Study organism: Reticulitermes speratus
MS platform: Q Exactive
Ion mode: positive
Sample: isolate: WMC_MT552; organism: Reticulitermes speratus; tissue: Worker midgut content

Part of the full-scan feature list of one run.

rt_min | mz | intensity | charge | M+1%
58.28 | 395.1421 | 5.7e4 | - | -
58.28 | 487.8384 | 2.2e4 | - | -
58.28 | 445.4083 | 2.1e4 | - | -
58.32 | 598.0461 | 4.2e4 | - | -
58.32 | 494.9475 | 2.2e4 | - | -
58.36 | 438.0770 | 5.3e4 | - | -
58.36 | 362.0453 | 5.2e4 | - | -
58.36 | 612.0979 | 2.7e4 | - | -
58.40 | 435.0769 | 3.8e4 | - | -
58.40 | 599.8044 | 2.3e4 | - | -
58.44 | 412.1778 | 6.0e4 | - | -
58.44 | 408.0511 | 5.5e4 | - | -
58.44 | 494.7495 | 2.8e4 | - | -
58.44 | 257.0947 | 2.2e4 | - | -
58.48 | 541.9116 | 3.3e4 | - | -
58.48 | 335.9723 | 3.1e4 | - | -
58.48 | 405.9258 | 2.6e4 | - | -
58.48 | 251.9984 | 2.5e4 | - | -
58.55 | 363.9674 | 7.8e4 | - | -
58.55 | 238.0637 | 5.5e4 | - | -
58.55 | 309.8578 | 2.8e4 | - | -
58.55 | 332.2794 | 2.7e4 | - | -
58.55 | 285.2425 | 2.1e4 | - | -
58.59 | 378.0194 | 1.0e5 | - | -
58.59 | 614.4839 | 5.7e4 | - | -
58.59 | 355.1180 | 4.5e4 | - | -
58.59 | 582.8319 | 3.5e4 | - | -
58.59 | 251.0002 | 3.4e4 | - | -
58.59 | 408.7865 | 3.0e4 | - | -
58.59 | 304.2997 | 2.6e4 | - | -
58.59 | 644.0156 | 2.2e4 | - | -
58.63 | 565.8509 | 2.9e4 | - | -
58.67 | 400.1196 | 3.6e4 | - | -
58.67 | 304.1929 | 3.4e4 | - | -
58.67 | 521.0203 | 2.9e4 | - | -
58.67 | 595.8825 | 2.3e4 | - | -
58.67 | 221.0425 | 2.1e4 | - | -
58.71 | 456.2202 | 6.5e4 | - | -
58.71 | 358.9954 | 3.2e4 | - | -
58.71 | 554.7733 | 3.2e4 | - | -
58.75 | 338.3417 | 1.0e5 | - | -
58.75 | 468.8457 | 7.7e4 | - | -
58.75 | 339.3449 | 4.5e4 | - | -
58.75 | 327.9043 | 3.6e4 | - | -
58.75 | 416.1698 | 3.1e4 | - | -
58.75 | 657.9244 | 2.8e4 | - | -
58.75 | 403.9597 | 2.2e4 | - | -
58.75 | 555.8531 | 2.2e4 | - | -
58.79 | 467.8493 | 4.7e4 | - | -
58.79 | 378.2640 | 2.1e4 | - | -
58.82 | 387.9519 | 2.3e4 | - | -
58.82 | 566.0313 | 2.3e4 | - | -
58.86 | 581.8301 | 1.3e5 | - | -
58.86 | 422.1029 | 9.2e4 | - | -
58.86 | 528.8748 | 6.3e4 | - | -
58.86 | 424.0249 | 4.0e4 | - | -
58.86 | 304.1880 | 2.3e4 | - | -
58.86 | 542.1275 | 2.2e4 | - | -
58.90 | 590.9272 | 7.1e4 | 1 | 22
58.90 | 732.8754 | 3.8e4 | - | -
58.90 | 532.8990 | 3.7e4 | - | -
58.90 | 579.8348 | 2.8e4 | - | -
58.90 | 567.9111 | 2.3e4 | - | -
58.90 | 511.0950 | 2.2e4 | - | -
58.94 | 270.0680 | 1.2e5 | - | -
58.94 | 500.0414 | 2.5e4 | - | -
58.97 | 569.9071 | 1.1e5 | - | -
58.97 | 627.8191 | 2.3e4 | - | -
58.97 | 255.1590 | 2.2e4 | - | -
59.02 | 342.2637 | 5.2e4 | - | -
59.02 | 304.3036 | 2.9e4 | - | -
59.09 | 595.8092 | 4.5e4 | - | -
59.09 | 583.9581 | 3.5e4 | - | -
59.09 | 241.1798 | 2.4e4 | - | -
59.13 | 499.0372 | 7.1e4 | - | -
59.13 | 243.0427 | 4.1e4 | - | -
59.13 | 313.2736 | 2.7e4 | - | -
59.13 | 416.1694 | 2.5e4 | - | -
59.13 | 336.1053 | 2.4e4 | - | -
59.13 | 469.8479 | 2.3e4 | - | -
59.17 | 537.7468 | 1.3e5 | - | -
59.17 | 421.0248 | 3.4e4 | - | -
59.17 | 363.9939 | 3.1e4 | - | -
59.17 | 494.9471 | 2.7e4 | - | -
59.17 | 461.9811 | 2.6e4 | - | -
59.17 | 655.9257 | 2.3e4 | - | -
59.21 | 536.9942 | 4.3e4 | - | -
59.21 | 528.9043 | 4.2e4 | - | -
59.21 | 412.0743 | 2.6e4 | - | -
59.21 | 406.9726 | 2.5e4 | - | -
59.21 | 304.3089 | 2.2e4 | - | -
59.21 | 593.5982 | 2.1e4 | - | -
59.25 | 498.0439 | 4.8e4 | - | -
59.25 | 272.0650 | 4.3e4 | - | -
59.25 | 446.0070 | 3.6e4 | - | -
59.25 | 328.2846 | 3.5e4 | - | -
59.25 | 350.0602 | 2.7e4 | - | -
59.25 | 538.7997 | 2.4e4 | - | -
59.29 | 467.8346 | 5.1e4 | - | -
59.29 | 311.9302 | 3.8e4 | - | -
59.29 | 241.2037 | 3.7e4 | - | -
59.29 | 598.8068 | 3.6e4 | - | -
59.32 | 378.9781 | 1.3e5 | - | -
59.32 | 470.8455 | 1.2e5 | - | -
59.32 | 511.8475 | 1.2e5 | - | -
59.32 | 514.8452 | 1.2e5 | - | -
59.32 | 535.8246 | 6.8e4 | 1 | 24
59.32 | 521.7728 | 6.3e4 | - | -
59.32 | 587.9523 | 5.2e4 | - | -
59.32 | 511.8721 | 4.9e4 | - | -
59.32 | 451.8145 | 4.8e4 | - | -
59.32 | 275.0145 | 2.6e4 | - | -
59.32 | 353.9406 | 2.2e4 | - | -
59.36 | 285.1540 | 9.1e4 | - | -
59.36 | 359.9935 | 8.8e4 | - | -
59.36 | 293.8840 | 3.6e4 | - | -
59.36 | 373.1285 | 3.5e4 | - | -
59.36 | 455.9967 | 2.7e4 | - | -
59.36 | 295.9565 | 2.2e4 | - | -
59.40 | 427.8145 | 4.9e4 | - | -
59.40 | 466.8504 | 2.9e4 | - | -
59.40 | 436.3423 | 2.5e4 | - | -
59.40 | 335.2214 | 2.3e4 | - | -
59.40 | 431.2384 | 2.2e4 | - | -
59.40 | 386.2227 | 2.1e4 | - | -
59.44 | 494.8116 | 3.1e4 | - | -
59.44 | 535.7517 | 3.0e4 | - | -
59.44 | 420.9889 | 2.8e4 | - | -
59.44 | 396.0299 | 2.7e4 | - | -
59.44 | 648.0102 | 2.1e4 | - | -
59.48 | 304.2665 | 6.5e4 | - | -
59.48 | 531.8721 | 6.1e4 | - | -
59.48 | 515.8463 | 3.2e4 | - | -
59.48 | 223.1692 | 2.3e4 | - | -
59.48 | 478.7753 | 2.2e4 | - | -
